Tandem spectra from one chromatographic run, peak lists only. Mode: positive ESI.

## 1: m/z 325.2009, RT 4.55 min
BEGIN PEAKS
125.0972 -> I=793
151.1140 -> I=999
163.1140 -> I=684
189.0948 -> I=708
226.0987 -> I=660
265.1834 -> I=763
271.1681 -> I=745
306.2072 -> I=890
307.2418 -> I=932
323.1817 -> I=860
END PEAKS

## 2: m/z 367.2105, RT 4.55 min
BEGIN PEAKS
101.0608 -> I=332
143.1047 -> I=311
151.0738 -> I=434
333.2038 -> I=327
347.2209 -> I=356
349.2005 -> I=469
365.1993 -> I=595
365.2050 -> I=493
365.2268 -> I=466
367.2073 -> I=999
END PEAKS

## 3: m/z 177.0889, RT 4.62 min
BEGIN PEAKS
97.9865 -> I=143
131.0829 -> I=154
133.0959 -> I=189
136.0700 -> I=197
154.0549 -> I=224
154.9841 -> I=135
159.0823 -> I=154
159.1199 -> I=201
165.0501 -> I=262
177.0917 -> I=999
END PEAKS

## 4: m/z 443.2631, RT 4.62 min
BEGIN PEAKS
153.0885 -> I=806
346.3160 -> I=718
407.2378 -> I=745
409.2191 -> I=944
409.2629 -> I=756
411.2699 -> I=999
424.2732 -> I=811
427.2698 -> I=856
441.2466 -> I=701
443.2603 -> I=977
END PEAKS

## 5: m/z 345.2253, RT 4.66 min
BEGIN PEAKS
107.0844 -> I=135
137.0958 -> I=117
139.1144 -> I=129
151.1074 -> I=112
171.1043 -> I=122
293.2113 -> I=163
311.2269 -> I=133
328.2246 -> I=105
328.2534 -> I=140
345.2253 -> I=999
END PEAKS

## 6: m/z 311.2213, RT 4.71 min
BEGIN PEAKS
99.0442 -> I=754
119.0849 -> I=606
133.1024 -> I=962
155.1061 -> I=999
275.1619 -> I=606
275.1978 -> I=907
293.1711 -> I=703
293.2094 -> I=995
309.2008 -> I=606
311.2174 -> I=999
END PEAKS

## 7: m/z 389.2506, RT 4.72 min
BEGIN PEAKS
113.0569 -> I=71
125.0951 -> I=102
141.0957 -> I=70
151.0730 -> I=109
198.1204 -> I=76
211.1379 -> I=111
237.1161 -> I=78
279.1927 -> I=73
387.1784 -> I=82
389.2484 -> I=999
END PEAKS

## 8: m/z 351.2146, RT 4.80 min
BEGIN PEAKS
87.1029 -> I=93
139.0729 -> I=96
167.1047 -> I=122
205.1226 -> I=95
248.1127 -> I=109
257.1497 -> I=136
314.1608 -> I=99
315.1913 -> I=97
349.2008 -> I=197
351.2132 -> I=999
END PEAKS

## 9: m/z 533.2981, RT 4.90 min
BEGIN PEAKS
125.0942 -> I=151
227.1289 -> I=254
333.1669 -> I=188
351.2174 -> I=162
373.1982 -> I=125
387.2396 -> I=134
401.2138 -> I=140
515.2865 -> I=206
531.2856 -> I=248
533.3055 -> I=999
END PEAKS

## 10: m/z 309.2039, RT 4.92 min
BEGIN PEAKS
147.1158 -> I=210
149.0957 -> I=229
161.0968 -> I=223
185.0265 -> I=200
275.1992 -> I=295
290.2097 -> I=198
291.1870 -> I=206
292.1949 -> I=217
293.2101 -> I=308
309.2039 -> I=999
END PEAKS

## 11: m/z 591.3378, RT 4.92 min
BEGIN PEAKS
83.0499 -> I=565
153.0897 -> I=596
171.1024 -> I=813
181.1250 -> I=513
227.1283 -> I=717
245.1397 -> I=851
369.2224 -> I=651
385.2217 -> I=548
387.2332 -> I=999
573.3232 -> I=476
END PEAKS

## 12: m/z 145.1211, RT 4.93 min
BEGIN PEAKS
89.0599 -> I=292
98.1063 -> I=134
103.0756 -> I=303
104.0785 -> I=130
119.0835 -> I=90
120.0661 -> I=127
121.9689 -> I=105
125.0977 -> I=127
145.1227 -> I=999
END PEAKS

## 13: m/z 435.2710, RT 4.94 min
BEGIN PEAKS
125.0949 -> I=297
183.1080 -> I=290
253.1734 -> I=352
415.2519 -> I=301
417.2589 -> I=338
418.2493 -> I=338
419.2798 -> I=440
433.2183 -> I=288
433.2558 -> I=421
435.2705 -> I=999
END PEAKS

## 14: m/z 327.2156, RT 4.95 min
BEGIN PEAKS
107.0698 -> I=984
107.0838 -> I=833
135.1168 -> I=711
137.0978 -> I=711
195.1010 -> I=862
211.1322 -> I=769
303.1617 -> I=999
307.1818 -> I=790
307.2305 -> I=683
325.2292 -> I=841
END PEAKS

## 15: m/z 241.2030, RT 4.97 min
BEGIN PEAKS
83.0866 -> I=64
99.0785 -> I=89
123.1140 -> I=163
137.1048 -> I=75
207.1408 -> I=68
212.1979 -> I=69
213.2018 -> I=89
223.1718 -> I=93
225.1468 -> I=72
241.2022 -> I=999
END PEAKS

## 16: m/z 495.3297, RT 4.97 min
BEGIN PEAKS
109.1016 -> I=720
125.0953 -> I=995
149.1013 -> I=668
165.0913 -> I=613
167.1089 -> I=639
183.1013 -> I=999
209.1313 -> I=643
459.3101 -> I=915
477.3248 -> I=856
493.2636 -> I=790
END PEAKS

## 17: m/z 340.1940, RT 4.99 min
BEGIN PEAKS
91.0536 -> I=135
105.0670 -> I=55
171.0105 -> I=63
245.2008 -> I=130
281.1564 -> I=49
299.1672 -> I=846
300.1702 -> I=201
317.1782 -> I=999
318.1820 -> I=170
319.1752 -> I=43
END PEAKS

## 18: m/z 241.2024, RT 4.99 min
BEGIN PEAKS
105.0727 -> I=199
137.0978 -> I=205
139.1164 -> I=230
153.0937 -> I=208
167.1075 -> I=199
212.1989 -> I=390
222.1857 -> I=407
223.1718 -> I=199
224.1741 -> I=322
241.2010 -> I=999
END PEAKS

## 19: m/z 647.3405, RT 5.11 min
BEGIN PEAKS
157.0997 -> I=55
183.0987 -> I=84
202.1307 -> I=59
227.1322 -> I=77
253.2141 -> I=112
335.1652 -> I=999
336.1660 -> I=186
337.1605 -> I=58
338.1902 -> I=75
353.1760 -> I=277
END PEAKS

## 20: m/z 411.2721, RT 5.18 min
BEGIN PEAKS
95.0488 -> I=532
125.0967 -> I=886
161.1322 -> I=483
167.1053 -> I=685
171.1371 -> I=781
183.1375 -> I=866
223.1313 -> I=761
227.1665 -> I=508
391.2482 -> I=769
393.2619 -> I=999
END PEAKS

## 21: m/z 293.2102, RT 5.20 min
BEGIN PEAKS
91.0539 -> I=555
93.0700 -> I=854
99.0431 -> I=502
149.1298 -> I=864
163.1108 -> I=560
177.1634 -> I=782
183.1055 -> I=488
275.1984 -> I=806
277.1751 -> I=999
277.2128 -> I=753
END PEAKS

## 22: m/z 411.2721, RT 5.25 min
BEGIN PEAKS
109.0620 -> I=483
125.0959 -> I=487
151.0735 -> I=462
181.1222 -> I=516
223.1328 -> I=762
224.1360 -> I=616
277.1929 -> I=462
375.2131 -> I=462
375.2576 -> I=583
393.2664 -> I=999
END PEAKS

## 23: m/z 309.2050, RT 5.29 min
BEGIN PEAKS
99.0440 -> I=734
107.0887 -> I=784
111.0786 -> I=579
150.1272 -> I=861
153.0896 -> I=546
165.1306 -> I=601
275.1950 -> I=982
291.1972 -> I=999
292.1958 -> I=563
293.2085 -> I=773
END PEAKS

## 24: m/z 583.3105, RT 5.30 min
BEGIN PEAKS
101.0584 -> I=304
135.0801 -> I=293
145.1028 -> I=293
227.1272 -> I=285
239.1444 -> I=325
335.2221 -> I=325
399.2333 -> I=290
565.3315 -> I=354
581.2936 -> I=469
583.3035 -> I=999
END PEAKS

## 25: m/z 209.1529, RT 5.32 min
BEGIN PEAKS
82.0821 -> I=423
125.0972 -> I=437
133.0996 -> I=430
145.0981 -> I=395
147.1187 -> I=791
158.1156 -> I=479
164.1456 -> I=999
165.0651 -> I=430
166.0909 -> I=458
209.1567 -> I=597
END PEAKS

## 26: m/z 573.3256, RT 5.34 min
BEGIN PEAKS
125.0949 -> I=999
171.1019 -> I=835
213.1130 -> I=554
227.1286 -> I=656
243.1215 -> I=691
267.1559 -> I=765
535.3665 -> I=527
555.3093 -> I=851
557.3361 -> I=671
573.3272 -> I=995
END PEAKS

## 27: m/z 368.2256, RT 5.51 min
BEGIN PEAKS
91.0532 -> I=150
159.0099 -> I=61
171.0077 -> I=32
185.0259 -> I=55
327.1989 -> I=999
328.2023 -> I=218
329.1957 -> I=60
345.2101 -> I=958
346.2139 -> I=143
347.2091 -> I=80
END PEAKS

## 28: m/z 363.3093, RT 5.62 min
BEGIN PEAKS
89.0604 -> I=460
93.0725 -> I=325
133.0845 -> I=289
167.1431 -> I=417
171.1430 -> I=306
195.1204 -> I=552
201.1490 -> I=549
203.1439 -> I=450
225.1504 -> I=266
363.3076 -> I=999
END PEAKS

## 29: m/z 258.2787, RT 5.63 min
BEGIN PEAKS
121.1054 -> I=103
123.1143 -> I=83
124.1191 -> I=92
147.1167 -> I=79
153.0938 -> I=89
185.1456 -> I=106
191.1476 -> I=82
204.1823 -> I=77
232.1470 -> I=89
258.2803 -> I=999
END PEAKS

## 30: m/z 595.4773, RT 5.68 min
BEGIN PEAKS
125.0980 -> I=70
133.1035 -> I=71
137.0941 -> I=72
145.1221 -> I=999
146.1270 -> I=70
217.1821 -> I=80
267.1676 -> I=83
593.3271 -> I=86
593.3660 -> I=80
595.4802 -> I=101
END PEAKS

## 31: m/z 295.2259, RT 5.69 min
BEGIN PEAKS
119.0831 -> I=446
127.0760 -> I=446
133.1021 -> I=855
151.1494 -> I=480
183.1027 -> I=536
259.2041 -> I=599
277.2151 -> I=659
279.1948 -> I=561
279.2344 -> I=599
295.2218 -> I=999
END PEAKS

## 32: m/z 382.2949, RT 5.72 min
BEGIN PEAKS
107.0836 -> I=462
135.1195 -> I=537
159.1186 -> I=502
223.0981 -> I=413
329.2453 -> I=661
347.2542 -> I=697
364.2838 -> I=755
365.2307 -> I=790
365.2782 -> I=431
382.2912 -> I=999
END PEAKS

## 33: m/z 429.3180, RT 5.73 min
BEGIN PEAKS
95.0489 -> I=66
107.0877 -> I=69
123.0760 -> I=53
133.1026 -> I=80
145.1005 -> I=62
187.1466 -> I=58
374.2744 -> I=46
411.2603 -> I=75
411.2875 -> I=76
429.3190 -> I=999
END PEAKS

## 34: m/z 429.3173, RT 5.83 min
BEGIN PEAKS
121.1022 -> I=74
133.0650 -> I=59
149.0950 -> I=60
213.1594 -> I=53
219.1764 -> I=116
374.2972 -> I=53
410.2489 -> I=65
410.3179 -> I=103
427.3615 -> I=69
429.3169 -> I=999
END PEAKS

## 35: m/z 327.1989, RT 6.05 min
BEGIN PEAKS
91.0537 -> I=386
101.0265 -> I=207
107.0815 -> I=317
133.0979 -> I=288
166.1301 -> I=317
171.0116 -> I=418
185.0300 -> I=587
225.1964 -> I=245
325.2727 -> I=265
327.1957 -> I=999
END PEAKS

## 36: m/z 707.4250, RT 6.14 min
BEGIN PEAKS
89.0585 -> I=255
133.0857 -> I=203
169.1934 -> I=131
177.1127 -> I=241
304.3020 -> I=130
363.1960 -> I=198
364.1987 -> I=127
381.2050 -> I=127
627.4686 -> I=999
628.4749 -> I=204
END PEAKS

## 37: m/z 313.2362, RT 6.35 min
BEGIN PEAKS
91.0562 -> I=101
95.0857 -> I=106
139.1095 -> I=136
143.1172 -> I=102
252.2287 -> I=127
277.2171 -> I=193
295.1913 -> I=128
295.2264 -> I=210
297.2419 -> I=110
313.2338 -> I=999
END PEAKS

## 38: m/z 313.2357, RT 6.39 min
BEGIN PEAKS
93.0702 -> I=469
109.1002 -> I=589
123.1169 -> I=345
125.0973 -> I=565
249.2211 -> I=453
253.2195 -> I=399
259.2068 -> I=546
295.2253 -> I=395
297.2423 -> I=445
313.2334 -> I=999
END PEAKS

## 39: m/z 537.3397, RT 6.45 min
BEGIN PEAKS
125.0948 -> I=124
199.0916 -> I=66
239.1464 -> I=76
245.1383 -> I=127
275.1989 -> I=127
519.3456 -> I=67
521.3114 -> I=71
521.3492 -> I=83
535.3584 -> I=80
537.3387 -> I=999
END PEAKS

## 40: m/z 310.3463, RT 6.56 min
BEGIN PEAKS
83.0821 -> I=41
101.0625 -> I=42
125.0979 -> I=55
127.1161 -> I=43
172.2058 -> I=45
190.1237 -> I=55
246.2028 -> I=44
273.2560 -> I=46
308.2968 -> I=54
310.3470 -> I=999
END PEAKS

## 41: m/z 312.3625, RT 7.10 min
BEGIN PEAKS
96.0828 -> I=20
97.1016 -> I=36
119.0879 -> I=21
121.1011 -> I=31
135.1145 -> I=28
153.1306 -> I=32
239.2370 -> I=35
257.1878 -> I=27
258.1931 -> I=20
312.3619 -> I=999
END PEAKS

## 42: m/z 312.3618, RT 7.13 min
BEGIN PEAKS
97.1022 -> I=23
99.0500 -> I=27
109.1027 -> I=48
183.1386 -> I=31
275.2503 -> I=24
280.1635 -> I=25
293.2498 -> I=34
295.2246 -> I=32
295.2588 -> I=28
312.3625 -> I=999
END PEAKS

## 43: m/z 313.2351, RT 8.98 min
BEGIN PEAKS
95.0430 -> I=37
135.0870 -> I=29
155.1818 -> I=35
171.1117 -> I=26
212.1706 -> I=31
223.0629 -> I=41
224.1057 -> I=37
245.0311 -> I=29
311.2411 -> I=35
313.2359 -> I=999
END PEAKS

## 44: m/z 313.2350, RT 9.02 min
BEGIN PEAKS
95.0876 -> I=38
134.1045 -> I=39
139.9902 -> I=41
172.0363 -> I=34
189.1327 -> I=35
270.1810 -> I=38
279.1925 -> I=36
299.1840 -> I=33
311.2130 -> I=36
313.2355 -> I=999
END PEAKS

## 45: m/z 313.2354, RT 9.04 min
BEGIN PEAKS
122.9040 -> I=35
141.9779 -> I=35
166.1320 -> I=38
196.1079 -> I=36
233.1569 -> I=39
295.2221 -> I=36
311.1516 -> I=35
311.2288 -> I=36
311.2603 -> I=32
313.2347 -> I=999
END PEAKS

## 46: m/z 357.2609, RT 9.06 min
BEGIN PEAKS
99.1191 -> I=30
109.1008 -> I=30
111.0804 -> I=33
135.1146 -> I=28
265.2946 -> I=28
285.3043 -> I=28
303.1928 -> I=30
321.2330 -> I=29
355.2792 -> I=217
357.2597 -> I=999
END PEAKS

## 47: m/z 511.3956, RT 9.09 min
BEGIN PEAKS
311.2209 -> I=50
496.3931 -> I=38
508.3305 -> I=37
508.4094 -> I=46
508.5439 -> I=38
508.5959 -> I=58
509.4190 -> I=171
509.5498 -> I=39
509.5781 -> I=37
511.3961 -> I=999
END PEAKS

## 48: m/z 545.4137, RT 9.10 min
BEGIN PEAKS
117.0915 -> I=51
149.1344 -> I=57
175.1320 -> I=88
251.2314 -> I=52
283.2576 -> I=71
305.1517 -> I=54
328.3052 -> I=53
427.2744 -> I=51
543.4131 -> I=74
545.4139 -> I=999
END PEAKS

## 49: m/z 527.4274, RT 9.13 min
BEGIN PEAKS
133.0887 -> I=40
163.1487 -> I=41
209.0775 -> I=40
235.2064 -> I=41
253.2115 -> I=78
524.6049 -> I=104
525.3876 -> I=53
525.4181 -> I=85
525.6174 -> I=56
527.4283 -> I=999
END PEAKS

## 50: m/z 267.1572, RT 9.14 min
BEGIN PEAKS
100.0735 -> I=51
101.0573 -> I=85
172.0956 -> I=137
177.0872 -> I=51
186.1094 -> I=257
187.1157 -> I=59
205.1179 -> I=51
249.1558 -> I=98
250.1551 -> I=77
267.1581 -> I=999
END PEAKS

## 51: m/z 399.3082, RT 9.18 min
BEGIN PEAKS
109.0997 -> I=68
115.0846 -> I=46
192.0806 -> I=49
257.2262 -> I=48
261.2595 -> I=52
307.0689 -> I=48
380.3139 -> I=52
397.3275 -> I=52
397.3817 -> I=102
399.3080 -> I=999
END PEAKS

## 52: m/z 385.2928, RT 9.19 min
BEGIN PEAKS
112.1160 -> I=98
122.1118 -> I=111
149.1298 -> I=84
297.2477 -> I=90
320.2295 -> I=100
350.3535 -> I=98
369.2986 -> I=97
383.2039 -> I=101
383.3052 -> I=272
385.2930 -> I=999
END PEAKS

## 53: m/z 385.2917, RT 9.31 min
BEGIN PEAKS
97.0636 -> I=60
175.1560 -> I=73
239.1017 -> I=76
242.0837 -> I=60
289.1897 -> I=79
338.1406 -> I=68
341.1943 -> I=75
375.2402 -> I=91
376.1959 -> I=65
385.2927 -> I=999
END PEAKS

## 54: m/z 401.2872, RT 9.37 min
BEGIN PEAKS
149.1371 -> I=61
161.1348 -> I=50
172.0650 -> I=66
199.0730 -> I=59
295.1196 -> I=64
383.1970 -> I=54
399.2586 -> I=58
399.2639 -> I=52
399.3093 -> I=999
401.2900 -> I=758
END PEAKS

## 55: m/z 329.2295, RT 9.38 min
BEGIN PEAKS
149.1347 -> I=167
217.1371 -> I=202
236.9119 -> I=161
263.0267 -> I=114
286.2156 -> I=123
312.2326 -> I=145
327.1758 -> I=117
327.2527 -> I=167
327.3817 -> I=599
329.2299 -> I=999
END PEAKS

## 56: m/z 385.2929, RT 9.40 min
BEGIN PEAKS
131.0893 -> I=47
156.1417 -> I=44
239.1967 -> I=41
263.1520 -> I=44
351.1833 -> I=51
351.2094 -> I=51
354.2150 -> I=49
370.1453 -> I=57
383.3707 -> I=47
385.2915 -> I=999
END PEAKS

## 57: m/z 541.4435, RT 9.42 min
BEGIN PEAKS
115.1164 -> I=72
129.0893 -> I=76
173.1565 -> I=90
313.2280 -> I=85
357.2541 -> I=80
538.5861 -> I=167
539.4248 -> I=333
539.5896 -> I=187
539.6327 -> I=76
541.4449 -> I=999
END PEAKS

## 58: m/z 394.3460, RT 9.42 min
BEGIN PEAKS
105.0737 -> I=84
122.0347 -> I=79
125.1355 -> I=77
195.1231 -> I=87
227.1725 -> I=83
299.2626 -> I=83
310.1592 -> I=79
377.3267 -> I=160
386.1941 -> I=79
394.3456 -> I=999
END PEAKS

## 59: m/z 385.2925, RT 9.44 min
BEGIN PEAKS
157.0998 -> I=74
161.1273 -> I=95
219.1720 -> I=93
223.0744 -> I=63
284.1375 -> I=75
299.1257 -> I=75
326.1841 -> I=102
338.3419 -> I=81
383.1992 -> I=63
385.2939 -> I=999
END PEAKS

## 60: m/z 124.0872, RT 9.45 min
BEGIN PEAKS
107.0614 -> I=12
124.0872 -> I=999
END PEAKS

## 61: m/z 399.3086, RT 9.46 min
BEGIN PEAKS
226.0956 -> I=44
253.0473 -> I=52
264.0693 -> I=53
300.1686 -> I=60
337.2021 -> I=50
357.1453 -> I=52
372.2964 -> I=44
397.3270 -> I=46
397.3562 -> I=64
399.3091 -> I=999
END PEAKS

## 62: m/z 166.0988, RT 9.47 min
BEGIN PEAKS
107.0652 -> I=164
111.0953 -> I=192
121.1034 -> I=79
123.0760 -> I=137
124.0886 -> I=208
125.0827 -> I=318
148.0841 -> I=140
149.0304 -> I=178
149.0887 -> I=30
166.0984 -> I=999
END PEAKS

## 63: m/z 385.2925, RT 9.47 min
BEGIN PEAKS
101.0686 -> I=52
167.0405 -> I=60
194.0116 -> I=49
317.2022 -> I=69
327.2012 -> I=60
343.1275 -> I=62
383.1975 -> I=102
383.2742 -> I=84
383.4378 -> I=68
385.2935 -> I=999
END PEAKS

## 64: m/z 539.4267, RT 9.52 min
BEGIN PEAKS
298.3474 -> I=50
313.3367 -> I=39
488.3390 -> I=34
536.5733 -> I=114
536.6100 -> I=53
536.8554 -> I=35
537.4133 -> I=115
537.4491 -> I=45
537.5941 -> I=138
539.4298 -> I=999
END PEAKS

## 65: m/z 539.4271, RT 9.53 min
BEGIN PEAKS
296.3358 -> I=47
497.3301 -> I=29
523.4403 -> I=34
536.6139 -> I=83
537.4134 -> I=65
537.4444 -> I=29
537.5802 -> I=57
537.5967 -> I=60
537.6104 -> I=61
539.4289 -> I=999
END PEAKS

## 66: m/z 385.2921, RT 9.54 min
BEGIN PEAKS
161.1046 -> I=94
191.1808 -> I=81
202.1055 -> I=106
209.1412 -> I=81
292.2646 -> I=87
309.2643 -> I=101
343.1348 -> I=92
383.2765 -> I=154
383.3297 -> I=208
385.2914 -> I=999
END PEAKS

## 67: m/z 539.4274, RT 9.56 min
BEGIN PEAKS
124.0903 -> I=41
151.1541 -> I=38
195.1178 -> I=36
309.1608 -> I=44
536.5792 -> I=158
536.5996 -> I=58
537.3657 -> I=68
537.4506 -> I=39
537.6053 -> I=85
539.4292 -> I=999
END PEAKS

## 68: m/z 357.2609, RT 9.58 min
BEGIN PEAKS
129.0691 -> I=16
181.1261 -> I=16
311.1722 -> I=14
313.1639 -> I=16
315.1795 -> I=19
321.1655 -> I=16
321.2404 -> I=17
355.2387 -> I=25
355.2836 -> I=156
357.2625 -> I=999
END PEAKS

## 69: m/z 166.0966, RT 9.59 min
BEGIN PEAKS
77.0376 -> I=76
106.0634 -> I=93
108.0092 -> I=87
123.0935 -> I=76
124.0857 -> I=282
125.0884 -> I=128
126.0834 -> I=93
148.0730 -> I=96
150.0634 -> I=79
166.0993 -> I=999
END PEAKS

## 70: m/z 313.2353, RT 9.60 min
BEGIN PEAKS
105.0688 -> I=15
180.0283 -> I=16
185.1945 -> I=15
226.9483 -> I=15
277.2164 -> I=18
279.1828 -> I=17
294.2017 -> I=15
295.1539 -> I=15
295.2256 -> I=15
313.2356 -> I=999
END PEAKS

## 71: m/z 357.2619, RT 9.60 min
BEGIN PEAKS
160.1195 -> I=19
162.1333 -> I=20
201.1316 -> I=20
215.8880 -> I=18
230.9855 -> I=19
309.2154 -> I=20
314.1291 -> I=27
338.3287 -> I=19
355.2816 -> I=166
357.2628 -> I=999
END PEAKS

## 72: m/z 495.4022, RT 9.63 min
BEGIN PEAKS
267.1559 -> I=110
268.2968 -> I=42
270.3197 -> I=91
313.2275 -> I=52
329.2396 -> I=43
357.1589 -> I=53
440.8107 -> I=48
458.3631 -> I=44
493.5427 -> I=52
495.4017 -> I=999
END PEAKS

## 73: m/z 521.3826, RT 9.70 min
BEGIN PEAKS
127.1101 -> I=157
181.1959 -> I=155
270.3196 -> I=339
285.2075 -> I=150
298.3474 -> I=273
330.1530 -> I=173
349.2381 -> I=150
355.2893 -> I=184
386.1988 -> I=155
521.3845 -> I=999
END PEAKS

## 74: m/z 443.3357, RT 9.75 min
BEGIN PEAKS
110.1084 -> I=92
129.0941 -> I=96
205.1267 -> I=98
264.0207 -> I=95
329.0737 -> I=95
359.1870 -> I=111
424.3708 -> I=92
441.1849 -> I=92
441.2326 -> I=95
443.3365 -> I=999
END PEAKS

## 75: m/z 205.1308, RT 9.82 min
BEGIN PEAKS
87.0452 -> I=314
101.0604 -> I=273
110.0728 -> I=336
148.0827 -> I=233
162.1052 -> I=246
178.1286 -> I=273
178.1550 -> I=296
186.1098 -> I=237
187.0930 -> I=206
205.1324 -> I=999
END PEAKS

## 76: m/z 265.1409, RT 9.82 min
BEGIN PEAKS
134.9992 -> I=98
138.1286 -> I=96
142.1033 -> I=133
165.1165 -> I=98
207.1415 -> I=124
209.0316 -> I=106
209.1121 -> I=106
246.1340 -> I=102
249.1406 -> I=106
265.1417 -> I=999
END PEAKS

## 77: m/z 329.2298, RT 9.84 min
BEGIN PEAKS
151.1124 -> I=75
194.0167 -> I=124
229.1124 -> I=83
267.1598 -> I=93
293.1789 -> I=95
293.2198 -> I=82
327.1821 -> I=90
327.2204 -> I=97
327.3835 -> I=171
329.2304 -> I=999
END PEAKS

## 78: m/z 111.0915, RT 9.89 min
BEGIN PEAKS
100.0178 -> I=90
111.0913 -> I=999
END PEAKS

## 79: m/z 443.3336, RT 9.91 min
BEGIN PEAKS
99.0478 -> I=174
109.0986 -> I=166
184.8830 -> I=169
206.8954 -> I=135
215.1811 -> I=159
254.1008 -> I=138
311.2245 -> I=140
441.3166 -> I=212
441.4320 -> I=169
443.3344 -> I=999
END PEAKS

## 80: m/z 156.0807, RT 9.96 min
BEGIN PEAKS
109.0737 -> I=58
109.1007 -> I=134
114.1245 -> I=131
115.9657 -> I=241
116.9689 -> I=77
128.0658 -> I=97
156.0797 -> I=999
END PEAKS

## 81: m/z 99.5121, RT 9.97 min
BEGIN PEAKS
77.9957 -> I=121
78.9998 -> I=360
84.9929 -> I=73
87.0032 -> I=342
88.0038 -> I=933
88.0215 -> I=145
89.0010 -> I=481
91.0076 -> I=147
97.0083 -> I=999
98.0067 -> I=431
END PEAKS

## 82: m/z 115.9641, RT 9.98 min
BEGIN PEAKS
74.9374 -> I=189
77.9405 -> I=123
91.9994 -> I=117
97.9527 -> I=132
98.9614 -> I=119
103.0264 -> I=132
105.0213 -> I=144
106.9887 -> I=123
113.9589 -> I=123
115.9637 -> I=999
END PEAKS

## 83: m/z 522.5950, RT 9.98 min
BEGIN PEAKS
97.0614 -> I=115
191.9011 -> I=160
293.8293 -> I=123
293.8804 -> I=105
298.3518 -> I=116
441.1173 -> I=141
479.0205 -> I=111
487.2489 -> I=113
509.9993 -> I=116
522.5975 -> I=999
END PEAKS

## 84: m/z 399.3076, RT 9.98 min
BEGIN PEAKS
117.9795 -> I=125
158.8887 -> I=121
169.0089 -> I=173
189.0230 -> I=138
254.0945 -> I=116
318.3212 -> I=116
333.1633 -> I=116
376.8124 -> I=116
377.1907 -> I=140
399.3081 -> I=999
END PEAKS

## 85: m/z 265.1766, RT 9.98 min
BEGIN PEAKS
124.0901 -> I=669
156.8934 -> I=609
165.1135 -> I=749
166.1009 -> I=659
173.0989 -> I=669
207.1209 -> I=999
220.9085 -> I=579
235.1337 -> I=709
248.1245 -> I=699
250.0699 -> I=689
END PEAKS

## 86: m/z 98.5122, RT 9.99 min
BEGIN PEAKS
77.9982 -> I=166
78.9992 -> I=41
82.9948 -> I=42
87.0037 -> I=999
88.0044 -> I=163
88.0229 -> I=86
89.0281 -> I=26
90.9475 -> I=31
96.0090 -> I=243
97.0077 -> I=206
END PEAKS

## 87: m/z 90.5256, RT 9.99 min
BEGIN PEAKS
77.9959 -> I=104
78.9998 -> I=99
79.0172 -> I=714
79.0627 -> I=124
80.0166 -> I=72
86.9395 -> I=68
87.0038 -> I=999
88.0033 -> I=292
88.0230 -> I=854
89.0023 -> I=130
END PEAKS

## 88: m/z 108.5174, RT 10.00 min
BEGIN PEAKS
77.9978 -> I=291
86.0066 -> I=218
87.0037 -> I=999
89.0055 -> I=102
90.9496 -> I=107
95.0117 -> I=224
96.0082 -> I=440
97.0106 -> I=101
98.0126 -> I=541
106.0123 -> I=98
END PEAKS

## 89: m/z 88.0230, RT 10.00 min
BEGIN PEAKS
74.9371 -> I=171
76.9974 -> I=326
77.9974 -> I=604
78.9973 -> I=336
86.0051 -> I=999
88.0217 -> I=358
END PEAKS

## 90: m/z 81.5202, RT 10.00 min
BEGIN PEAKS
79.0170 -> I=999
79.0857 -> I=57
79.3865 -> I=130
79.5177 -> I=271
END PEAKS

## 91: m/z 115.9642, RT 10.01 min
BEGIN PEAKS
97.9489 -> I=205
97.9677 -> I=266
98.9767 -> I=266
99.0558 -> I=279
100.1073 -> I=233
104.0127 -> I=270
108.9588 -> I=221
110.9715 -> I=246
113.9641 -> I=422
115.9628 -> I=999
END PEAKS

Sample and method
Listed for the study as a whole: Homo sapiens, environmental samples
MS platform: maXis
Preparation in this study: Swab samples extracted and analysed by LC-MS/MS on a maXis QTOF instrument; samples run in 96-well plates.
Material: house floor surface
Title: Amazon skin and environmental samples
Tags: Amazon, skin, environment
Accession: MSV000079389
